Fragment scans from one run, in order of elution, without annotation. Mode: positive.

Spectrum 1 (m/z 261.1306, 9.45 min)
124.0915:8 172.1066:6 175.1198:12 184.9868:11 201.1176:5 229.8891:7 243.0909:5 249.9089:7 261.1317:100

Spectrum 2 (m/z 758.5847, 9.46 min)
124.9986:10 143.1261:8 184.0713:49 185.0732:5 201.0791:7 236.1428:11 239.1943:5 426.1797:6 438.8900:6 498.3811:31 500.3938:10 502.3973:5 503.3507:5 575.5027:20 576.5015:9 577.5182:10 598.4948:5 603.5240:10 671.5150:100 672.5272:37 673.5246:10 684.5426:8 684.9983:5 685.5671:10 701.5263:5 710.5018:5 737.4607:5 758.5836:29

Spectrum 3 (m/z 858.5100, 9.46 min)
109.0263:20 117.0908:10 144.1065:15 166.0962:11 186.0954:11 283.0129:28 286.0413:9 325.0512:15 346.1680:10 359.2401:10 492.1126:12 495.3405:10 575.4891:11 580.3900:10 587.4385:10 588.3105:11 603.2841:13 619.4126:10 670.5021:11 685.5013:13 685.5303:15 701.5135:10 705.5059:10 717.4495:12 747.4708:11 757.5950:13 856.5192:9 858.5151:100

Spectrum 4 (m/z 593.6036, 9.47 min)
155.1507:7 156.0718:5 190.8191:7 233.1071:5 239.1103:3 309.3263:22 310.3120:100 311.3113:13 311.3369:9 327.3383:20 332.7173:5 547.2683:6 591.3516:6 591.5764:3 593.5990:14

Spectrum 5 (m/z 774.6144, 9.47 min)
181.9597:16 184.0764:70 195.0023:14 226.9161:11 245.2271:12 263.0659:12 264.2346:13 274.1383:13 276.3022:12 310.2978:15 341.9174:12 359.0295:21 473.2869:10 475.0193:13 477.1902:12 494.3887:12 506.1044:11 510.1988:15 555.1729:14 577.5062:29 599.4965:10 603.2587:11 603.5884:11 625.3037:12 685.5372:11 703.4065:12 771.7371:14 774.6224:100

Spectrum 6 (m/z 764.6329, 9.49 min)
137.0977:27 144.0926:20 185.0892:21 213.1472:26 233.0903:18 236.1082:27 236.1483:29 366.2661:17 480.3614:29 481.6885:20 498.3628:77 498.4022:55 499.3321:22 500.3097:27 500.3626:63 500.4052:66 501.3973:39 502.3964:56 576.5327:18 577.5421:42 673.5518:30 687.2094:18 701.5970:23 734.5162:23 761.6478:22 762.4901:52 762.5457:93 762.6323:100

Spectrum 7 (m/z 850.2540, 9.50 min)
149.0454:5 165.0780:5 223.0634:20 225.0407:11 226.0517:5 267.0012:13 275.1133:12 281.0504:14 281.0821:4 282.0494:7 285.0103:23 297.0829:14 299.0598:30 300.0656:7 341.0154:15 342.0102:8 355.0671:100 356.0346:6 356.0666:29 357.0621:13 358.0884:5 359.0233:20 371.1008:27 372.0976:11 373.0992:6 429.0867:23 445.1265:7 519.1638:6

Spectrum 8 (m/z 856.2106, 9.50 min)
169.0443:8 223.0654:10 224.0630:9 260.1666:11 268.9939:9 283.0053:11 283.0451:11 298.1065:8 343.0241:15 355.0686:22 356.0667:12 357.0639:12 358.0677:15 359.0272:12 360.0311:9 371.0932:15 373.1053:9 374.0975:13 419.2711:9 430.0775:9 563.3912:9 577.5077:11 604.2850:9 756.4852:10 756.6168:12 757.5580:14 840.4629:9 856.2044:100

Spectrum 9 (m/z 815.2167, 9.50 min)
102.0442:13 147.0639:21 148.0638:14 149.0450:19 167.0575:29 221.0863:22 222.0837:24 239.0956:51 241.0853:26 267.9921:20 281.0492:35 282.0554:22 287.0123:20 299.0643:47 300.0620:27 326.9702:16 341.0079:14 343.0279:17 344.9749:15 345.9733:13 355.0705:100 356.0717:46 357.0642:39 400.9863:23 402.9788:14 416.0263:17 759.6188:16 797.6503:14

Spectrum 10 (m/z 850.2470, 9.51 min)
223.0652:24 225.0431:7 226.0433:6 275.1153:6 281.0511:13 281.1491:5 282.0579:11 285.0100:9 299.0583:17 300.0650:6 301.0564:8 339.0282:6 341.0096:23 355.0701:100 356.0728:31 357.0504:7 358.9949:6 359.0319:26 360.0130:12 361.0249:8 371.0951:24 372.0913:9 415.0471:9 429.0842:22 445.1358:8 446.1291:11 467.2815:6 519.4828:7

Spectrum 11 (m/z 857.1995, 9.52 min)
123.0055:23 144.1057:14 149.0501:17 153.0504:15 164.0694:20 166.0845:15 167.0819:18 183.0820:17 208.9380:14 223.0572:22 228.0205:14 258.0505:19 283.0111:24 309.2572:15 311.0340:15 317.1961:21 357.0669:14 448.3235:14 489.1981:17 491.1619:16 575.4939:18 670.4934:18 685.5114:16 773.5692:16 839.9102:16 855.1138:19 855.2084:100 857.2050:73

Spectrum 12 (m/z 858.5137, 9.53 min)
107.0914:21 107.9598:16 121.1047:18 138.0640:15 163.1160:18 166.0853:20 228.0240:21 240.2374:23 265.0297:15 283.0188:54 420.3110:16 423.1829:16 429.3194:20 432.2892:19 478.3528:34 573.3812:18 585.2584:19 597.2605:19 597.5052:20 650.4623:19 709.3729:16 726.4052:17 772.5516:17 772.6064:16 773.5540:24 855.2036:100 856.2091:49 858.5034:94

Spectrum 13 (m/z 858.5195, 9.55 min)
122.9975:15 123.9999:10 182.0556:11 182.0809:26 200.8691:12 213.2097:12 226.1004:12 231.0269:17 258.0190:13 283.0219:47 347.1758:16 356.0576:10 367.1298:15 407.2988:17 431.2738:21 473.1127:11 479.3499:13 505.9987:10 508.1458:13 518.3469:17 575.4779:12 599.4921:17 602.2728:17 772.5775:11 799.4271:11 828.5060:13 856.2229:20 858.5150:100

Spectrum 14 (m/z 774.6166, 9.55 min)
120.9660:16 184.0636:22 235.1089:11 239.2331:12 245.1396:9 283.0277:10 287.2935:9 340.2961:14 350.2334:16 353.2263:21 371.1902:13 437.2074:11 463.2821:11 466.2923:15 472.3197:12 494.2002:10 522.7932:13 564.5164:10 575.4857:17 599.5058:12 604.4717:15 658.3405:11 685.5460:27 686.5288:20 717.4511:9 771.1384:10 772.5583:10 774.6277:100

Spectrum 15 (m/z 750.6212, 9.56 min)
139.1213:7 157.1245:4 176.1180:4 177.1646:5 186.0835:4 189.1618:4 200.1255:4 203.1116:6 217.1113:3 238.1399:4 250.1690:3 265.1758:3 345.2394:4 383.7693:5 433.1898:5 444.1392:3 488.3442:3 488.3891:3 498.3928:3 536.9272:3 544.9050:3 575.5001:3 612.6124:3 681.2986:3 697.4654:3 747.3931:3 748.6102:12 750.6159:100

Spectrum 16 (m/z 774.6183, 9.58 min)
131.0837:24 140.8998:13 184.0720:70 185.0782:21 195.0031:29 219.2142:18 263.2400:13 269.1843:16 306.1834:13 341.0132:13 344.2381:12 355.0696:18 371.1051:21 446.4415:12 492.3746:13 525.3577:21 577.5155:12 579.5281:13 587.5272:16 589.5229:13 593.3226:12 653.4756:13 675.2624:17 686.5238:13 699.5928:14 744.5172:17 755.6232:16 774.6252:100

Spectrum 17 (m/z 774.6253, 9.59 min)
103.0426:10 184.0739:31 194.9955:8 203.1806:6 223.0515:6 265.2686:8 309.1646:7 355.0659:11 363.1760:7 395.3269:9 418.1654:6 467.3526:9 495.8294:11 575.4938:23 603.4941:10 649.0016:7 651.9341:7 653.6198:8 659.3386:9 717.4479:9 739.4218:7 740.4429:8 770.3300:10 770.7090:8 771.5143:7 771.7857:11 772.3813:8 774.6271:100

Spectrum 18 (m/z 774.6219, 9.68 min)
99.0770:13 144.1050:9 170.0616:10 181.9960:9 184.0741:20 185.0715:12 195.0053:23 206.0216:11 239.2405:8 249.0829:9 251.1639:10 274.9444:15 299.0620:14 355.0668:24 356.2090:9 391.3559:11 409.2709:7 415.1028:7 417.0342:7 433.1504:7 454.3551:10 508.1722:7 584.9495:7 599.4934:9 685.5397:9 740.4186:8 772.5338:9 774.6185:100

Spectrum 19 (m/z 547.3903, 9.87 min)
173.1393:10 193.0134:52 193.2392:6 194.0171:13 273.1172:8 281.1128:9 298.3476:8 305.1416:100 305.2057:18 305.9348:6 306.1503:9 308.1403:5 323.1606:8 358.0734:10 449.2527:10 467.0301:8 495.0056:12 529.5037:8 545.2694:7 545.4047:8

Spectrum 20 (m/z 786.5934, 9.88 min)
124.9819:5 184.0760:100 185.0624:8 185.0868:20 207.9899:5 211.1064:7 244.8286:4 249.0685:5 263.2405:4 274.2354:6 287.0468:4 301.0625:4 385.1617:5 418.3379:6 453.7714:4 488.8984:4 601.5084:4 605.5452:5 625.5515:4 697.4948:4 697.5537:4 698.5406:5 699.5284:6 699.5876:6 756.5753:4 784.1425:5 784.5806:13 786.5969:5

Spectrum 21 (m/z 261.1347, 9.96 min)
133.9729:7 137.0688:10 163.1132:8 165.1228:9 193.9307:4 202.8330:5 202.8711:9 209.8806:8 230.9027:6 233.8983:6 234.8489:6 261.1327:100

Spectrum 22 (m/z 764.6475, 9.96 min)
184.0739:17 218.1369:11 236.1443:47 439.4047:14 480.3629:14 481.3522:12 482.3745:30 487.4210:12 498.3138:13 498.3594:81 499.3674:26 499.4126:19 500.3842:88 501.3896:25 502.3957:38 576.4687:12 577.5058:18 647.5093:12 674.5388:20 687.5350:13 687.5643:14 688.6020:14 720.4571:11 761.4266:12 761.5892:16 762.4339:18 762.5478:62 762.6144:100

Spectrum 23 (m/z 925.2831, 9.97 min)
149.0449:19 158.9877:15 223.0671:30 224.0711:35 239.0951:20 266.9900:26 281.0483:34 285.0142:24 286.0084:19 287.0017:15 299.0699:23 300.0585:20 341.0380:23 342.0136:19 355.0721:100 356.0681:50 357.0478:17 360.0355:21 371.0950:59 372.1009:22 373.0859:16 429.0868:50 431.0914:18 446.1077:17 447.1099:19 711.4010:15 758.5685:17 759.6158:15

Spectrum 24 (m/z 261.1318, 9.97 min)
119.0828:5 173.1119:6 185.0465:8 192.8770:16 204.8696:8 215.8980:9 228.8909:6 261.1328:100

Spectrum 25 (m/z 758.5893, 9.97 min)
184.0728:22 184.0973:5 184.8940:5 217.1410:5 236.1431:18 313.2711:5 320.2677:8 338.1644:4 369.1223:5 393.2952:4 415.2847:4 444.3447:5 480.2281:5 498.3795:23 498.5667:7 500.4203:5 656.1605:4 671.5146:100 671.8871:5 672.5154:48 673.5336:12 684.5362:7 684.5792:8 685.5488:13 699.5131:6 756.4752:4 756.9874:5 758.5851:40

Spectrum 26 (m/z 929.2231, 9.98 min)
154.0240:8 167.0537:19 200.1239:10 223.0666:15 224.0730:11 225.0545:12 297.0798:13 299.0736:10 301.0553:8 341.0196:8 343.0125:11 355.0685:31 356.0742:25 357.0754:14 358.0691:16 359.0275:9 360.0258:14 361.0172:8 371.1035:11 373.0528:7 373.1000:19 429.0798:9 432.0821:12 577.5132:12 601.5059:11 602.5132:10 758.5900:30 929.2165:100

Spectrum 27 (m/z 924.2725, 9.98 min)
149.0389:8 223.0637:24 225.0425:12 281.0493:24 285.0082:11 295.0861:8 297.0842:9 299.0655:43 300.0558:7 341.0199:19 354.6627:7 355.0682:100 356.0698:38 357.0753:18 359.0291:66 361.0439:13 362.0273:9 371.1030:20 372.0936:11 373.0923:11 429.0863:27 430.1454:8 431.0872:10 445.1078:9 508.1161:7 577.5100:8 758.5804:14 844.0647:8

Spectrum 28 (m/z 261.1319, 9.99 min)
107.9672:7 161.0667:9 179.1113:13 183.0955:13 192.8703:8 232.8610:9 261.1303:100

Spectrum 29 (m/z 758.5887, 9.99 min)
142.1195:5 165.0902:5 184.0419:6 184.0718:31 262.1041:5 319.2473:5 335.2048:8 337.0945:5 370.3106:5 392.2953:7 393.2966:7 417.2984:7 498.3675:10 499.3783:5 500.3961:9 656.5350:6 671.5197:100 672.4448:5 672.5240:42 673.4379:7 673.5252:9 674.5287:5 676.4550:5 684.5482:20 686.5654:12 691.0812:5 756.5023:6 758.5925:34

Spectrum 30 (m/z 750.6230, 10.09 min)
137.1006:3 137.1323:3 185.1300:3 209.0647:3 221.0807:2 223.1011:3 224.0840:3 236.1443:2 295.1862:2 365.2236:2 435.3270:2 441.1176:3 470.3924:5 471.3972:3 480.3561:3 481.3485:3 488.4016:4 494.3736:4 498.3876:4 646.8610:2 671.9479:2 704.1837:4 747.4965:3 747.6330:3 748.2317:2 748.4774:3 748.6006:12 750.6238:100

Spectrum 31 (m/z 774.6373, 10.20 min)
105.0722:45 116.0704:49 119.9502:33 168.9916:57 184.0718:40 184.9606:58 195.0117:57 203.0141:35 205.1110:40 221.0903:39 251.1344:60 285.0098:52 299.0605:42 355.0727:75 394.1737:39 432.1460:45 489.8020:39 493.4532:40 512.9466:49 574.3687:33 584.3081:37 599.4866:53 651.3134:42 704.6240:56 729.6801:46 739.4263:45 740.4280:40 772.6849:100

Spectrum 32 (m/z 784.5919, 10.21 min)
112.8977:3 139.1086:5 146.9850:4 184.0755:100 185.0818:7 186.0677:4 204.1455:4 208.0023:4 210.0058:4 287.1556:4 337.1692:4 415.2868:4 417.3100:3 445.2158:3 461.2025:6 574.5074:5 577.5157:3 601.2051:3 602.5322:3 674.9780:3 697.5341:14 699.5425:6 701.5861:3 782.1763:5 782.5458:3 782.6127:4 782.7634:5 784.5931:7

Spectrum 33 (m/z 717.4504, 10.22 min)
105.0708:16 124.9375:14 133.9721:14 166.0587:14 167.9867:10 230.0656:9 305.2940:9 356.9698:8 384.1614:10 421.0514:17 437.2036:13 453.2068:16 459.2219:9 461.2077:25 462.2015:11 463.2168:14 472.3950:10 475.3880:9 550.2353:12 552.0066:10 554.6630:8 569.4031:8 577.5140:10 578.5253:15 615.9979:11 675.2862:10 714.6120:10 717.4413:100

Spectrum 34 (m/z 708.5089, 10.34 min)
267.9309:11 277.2707:16 300.0869:13 364.1707:10 427.3176:11 446.3648:11 463.2535:17 495.2156:26 495.2676:100 496.2263:12 496.2713:18 497.2911:9 551.2508:24 551.3326:58 551.3799:9 552.2712:35 552.3439:40 607.3774:21 608.3870:33 609.3326:12 609.4133:17 620.8055:12 663.4007:25 663.4763:20 664.3732:10 664.4683:37 665.6039:11 686.4808:10

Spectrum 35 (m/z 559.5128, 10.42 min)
224.2368:3 287.1473:3 301.6815:2 310.3322:3 317.1902:3 349.9420:5 423.7591:2 457.0117:3 457.2302:3 469.2448:4 479.1025:4 480.0468:3 480.5480:4 490.4079:3 515.2727:5 515.3569:3 520.6805:2 546.2828:3 556.4001:4 556.6154:3 557.8182:2 559.5122:100

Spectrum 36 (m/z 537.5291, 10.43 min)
123.1176:14 128.9676:8 143.0014:8 161.1234:12 173.9814:14 254.2150:13 281.2922:23 281.3368:9 282.2756:100 283.2292:8 283.2610:12 283.2921:16 284.2772:10 285.2964:10 287.2490:8 289.8135:7 299.2983:23 299.8748:10 300.3089:8 310.3268:9 311.2829:7 313.1962:7 336.8683:14 363.7654:9 408.7661:7 469.2269:8 523.0357:7 534.5207:12

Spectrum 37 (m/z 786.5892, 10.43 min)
131.0728:10 164.9370:9 184.0708:100 185.0657:12 185.0962:12 207.9776:10 301.1877:7 339.3423:7 340.0600:8 409.2448:13 421.3371:7 431.3745:10 495.0254:6 513.9807:7 525.1560:8 587.4758:7 697.4899:15 697.5324:6 699.6149:11 701.5634:9 710.4801:8 739.4001:8 739.4357:13 740.4018:8 741.3978:7 741.4400:7 784.5882:7 786.5881:10

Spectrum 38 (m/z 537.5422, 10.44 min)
179.1367:5 199.0122:5 213.0371:5 217.0158:4 245.7968:5 251.1122:4 254.2555:4 263.2310:4 271.9945:3 281.2874:19 282.2315:17 282.2714:100 283.2839:28 284.2534:4 284.2736:4 285.2995:4 299.2981:22 300.2915:6 300.3277:4 310.3201:6 313.2590:6 325.1173:5 327.3128:4 334.7632:5 364.8271:4 405.9893:4 453.7550:4 535.3425:4

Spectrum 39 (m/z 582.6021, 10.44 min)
133.9687:10 193.9712:15 198.9562:8 278.9983:6 281.1596:7 281.2432:5 281.2843:20 282.2783:100 283.2418:15 283.2756:17 283.3013:15 284.2672:6 299.2466:8 299.2688:8 299.3146:45 300.2952:9 302.7551:6 319.0054:16 393.1440:7 417.3561:6 475.0350:8 533.2200:5 537.5159:9 558.3276:4 563.4756:4 579.5222:10 580.5479:4

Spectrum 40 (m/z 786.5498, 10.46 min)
124.9929:7 169.0851:8 176.9709:8 184.0720:100 184.0980:21 185.0744:20 209.0216:9 415.2154:7 419.2885:6 437.2455:8 506.0814:9 559.5203:7 622.1396:8 696.5662:6 697.5298:8 697.6158:8 697.7902:7 698.4688:7 699.5400:9 700.4904:7 711.4565:11 712.5591:13 720.5462:10 742.4240:8 783.0369:7 783.3782:6 784.1064:8 784.5891:13

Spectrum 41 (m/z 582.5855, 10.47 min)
141.9814:7 176.1381:5 192.9772:13 237.0000:11 280.8758:13 281.2847:16 281.3019:16 282.2192:16 282.2728:64 282.2974:100 283.2728:16 283.3079:18 284.1079:5 284.2423:10 298.2133:5 299.2566:18 299.3185:27 337.1648:14 419.3609:20 517.3284:10 537.5271:6 558.0167:9 579.0319:13

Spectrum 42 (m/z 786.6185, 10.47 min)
124.9998:10 184.0611:91 184.0767:100 185.0888:8 325.1399:7 393.3235:8 401.3285:8 415.1907:8 420.9387:8 447.7720:10 670.9370:8 695.5691:9 697.4769:9 697.5677:17 697.6641:8 698.5455:11 698.6147:9 699.5820:10 700.5863:10 718.1741:9 739.3522:7 740.4233:10 741.4223:9 741.4946:8 782.8160:8 784.1482:7 784.1909:8 784.5729:11

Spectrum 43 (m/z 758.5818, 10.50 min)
133.9760:7 174.1591:8 180.1094:8 184.0818:17 185.0832:7 369.2736:10 405.3360:8 415.2999:9 498.3392:12 500.3948:8 551.4424:11 671.3312:8 671.5197:100 672.4449:28 672.4799:25 672.5336:29 673.4648:17 673.5295:31 674.4957:15 674.5552:12 684.4958:7 684.5615:13 685.4898:8 686.5400:10 686.5705:10 713.0198:8 756.6846:8 758.5817:45

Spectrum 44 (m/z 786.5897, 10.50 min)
184.0658:100 186.0617:15 353.1815:10 393.3273:13 418.2543:8 419.3200:9 463.0170:8 481.3665:8 492.3121:9 508.3922:9 513.3844:8 522.3493:8 525.2991:10 573.4875:8 599.5544:9 693.2266:8 695.6755:11 697.4984:29 710.5729:9 712.4590:10 712.5125:8 712.8353:9 740.3528:9 752.5975:8 763.8077:10 782.7885:17 783.8768:10 784.4967:10

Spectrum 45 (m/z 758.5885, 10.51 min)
113.0396:8 142.1112:8 167.9817:8 217.0936:9 236.1363:8 415.2598:10 421.3320:8 482.3927:13 498.3655:19 671.3454:10 671.4282:25 671.5070:100 672.4166:9 672.4938:35 672.5333:44 673.4164:13 673.5061:37 674.4910:10 674.5544:11 684.4407:17 684.5056:13 684.5358:15 685.4865:9 685.5974:10 686.5870:11 756.6489:8 756.9714:10 757.0129:10

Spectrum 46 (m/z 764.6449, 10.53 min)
136.0972:7 136.1357:11 145.0923:7 147.1084:7 198.9802:7 236.1256:12 236.1520:34 340.2962:6 386.2681:7 417.3004:9 482.3266:7 498.2664:7 498.3850:15 498.4223:12 499.4207:7 500.3610:10 500.4056:27 502.4292:6 602.5256:8 671.5271:7 673.5448:7 674.5203:9 686.4984:9 692.5833:8 760.5753:8 760.6364:13 762.5327:14 762.6181:100

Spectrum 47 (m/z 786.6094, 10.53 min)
184.0693:100 185.0725:15 207.0525:7 207.9691:8 244.2474:8 278.1835:9 368.9978:5 379.3111:5 379.9518:8 404.1551:9 405.1194:7 446.3363:8 499.3128:5 511.3425:6 578.5115:7 695.4944:5 697.5342:20 698.5078:10 699.5183:20 699.5652:7 712.5717:8 713.7203:5 734.4981:6 739.3817:9 783.5234:7 784.1000:8 784.7051:7 784.7988:8

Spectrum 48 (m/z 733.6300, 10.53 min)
123.0922:5 137.1447:6 144.1100:10 162.1117:12 164.0178:7 215.1554:5 236.1493:43 456.3745:28 457.3572:8 457.4027:6 474.3719:100 475.3546:22 475.3788:24 476.3825:5 480.3474:24 480.4005:9 481.3936:6 495.2050:6 498.2667:7 498.3792:58 499.3545:12 499.3979:9 500.4285:5 653.9883:5 701.5526:14 701.5870:14 702.5618:5 731.0732:5

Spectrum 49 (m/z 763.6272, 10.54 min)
144.0963:33 145.0930:19 184.0756:24 184.0912:18 186.0828:16 236.1476:19 480.3669:33 481.3687:25 482.3991:17 498.3653:74 499.3703:31 500.3886:100 501.3833:14 501.4311:19 502.4027:41 502.4436:19 672.5236:22 672.5593:19 673.4517:16 673.5485:35 674.5291:29 686.5629:27 759.6078:15 760.5193:20 760.5863:24 761.3625:16 761.5977:40 763.6240:63

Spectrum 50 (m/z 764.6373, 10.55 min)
236.1161:13 236.1547:18 237.1492:13 369.2722:10 482.3861:17 483.3636:8 484.4162:8 498.3238:13 498.3977:41 499.3996:20 499.4331:8 500.3464:22 500.4055:70 501.4073:34 502.3529:12 502.4260:24 503.4229:14 622.0370:10 673.4884:11 673.5300:14 674.5419:14 687.5787:16 760.5967:9 761.6064:16 761.6456:9 762.5394:24 762.6039:100 764.6400:82

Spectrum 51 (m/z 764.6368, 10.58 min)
149.1474:9 175.0130:10 192.0013:16 193.0857:9 205.0447:10 236.1139:9 236.1544:49 393.3214:10 393.4236:11 480.3607:11 480.4230:10 481.4130:9 482.3555:18 497.3619:9 498.3789:42 499.3789:18 500.4056:73 501.3967:26 502.4129:41 502.4593:9 503.3778:10 503.4251:15 587.1307:12 673.4985:23 673.5460:19 675.4641:9 762.6213:94 764.6407:100

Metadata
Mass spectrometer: maXis
Study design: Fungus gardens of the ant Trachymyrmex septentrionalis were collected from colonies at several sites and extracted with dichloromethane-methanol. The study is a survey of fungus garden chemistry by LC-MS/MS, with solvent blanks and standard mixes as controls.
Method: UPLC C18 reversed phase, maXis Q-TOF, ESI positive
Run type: pooled QC
Dataset: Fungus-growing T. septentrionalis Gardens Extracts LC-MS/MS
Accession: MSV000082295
